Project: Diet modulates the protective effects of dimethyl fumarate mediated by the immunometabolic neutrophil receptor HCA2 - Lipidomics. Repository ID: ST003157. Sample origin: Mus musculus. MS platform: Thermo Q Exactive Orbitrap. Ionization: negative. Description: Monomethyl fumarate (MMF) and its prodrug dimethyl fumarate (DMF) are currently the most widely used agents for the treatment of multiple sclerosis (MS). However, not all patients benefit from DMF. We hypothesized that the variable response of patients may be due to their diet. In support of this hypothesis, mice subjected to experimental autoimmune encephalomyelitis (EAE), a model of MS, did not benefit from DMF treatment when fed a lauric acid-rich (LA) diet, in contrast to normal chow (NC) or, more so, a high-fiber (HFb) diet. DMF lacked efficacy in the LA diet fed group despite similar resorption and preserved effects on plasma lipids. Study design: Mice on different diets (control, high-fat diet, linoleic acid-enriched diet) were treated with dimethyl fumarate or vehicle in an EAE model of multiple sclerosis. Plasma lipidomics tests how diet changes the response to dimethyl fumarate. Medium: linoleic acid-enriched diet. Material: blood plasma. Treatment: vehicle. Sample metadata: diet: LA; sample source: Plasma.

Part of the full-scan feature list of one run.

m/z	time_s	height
936.597	721	3.7e5
914.566	721	3.4e5
982.555	721	3.0e5
808.587	721	2.5e5
1006.600	721	2.0e5
2008.151	721	1.7e5
941.590	721	1.4e5
1748.212	721	1.4e5
815.632	721	1.3e5
879.660	721	1.3e5
2076.139	721	1.2e5
1009.577	721	1.1e5
1889.159	721	1.1e5
1077.564	721	1.1e5
1914.149	721	1.0e5
1862.147	721	9.1e4
1931.144	721	7.7e4
1797.159	721	6.7e4
1128.560	724	8.6e5
1466.875	724	8.0e5
752.562	724	5.8e5
1196.547	724	4.7e5
966.569	724	4.2e5
1034.556	724	2.3e5
1050.543	724	1.8e5
1004.584	724	1.7e5
1074.589	724	1.7e5
1415.866	724	1.5e5
1142.577	724	1.2e5
1118.529	724	1.1e5
780.560	724	1.1e5
1534.864	724	1.0e5
1072.572	724	9.1e4
1210.564	724	8.6e4
1145.553	724	8.3e4
674.515	727	2.4e5
1264.532	727	2.3e5
521.495	727	1.9e5
786.614	727	1.8e5
844.653	727	1.6e5
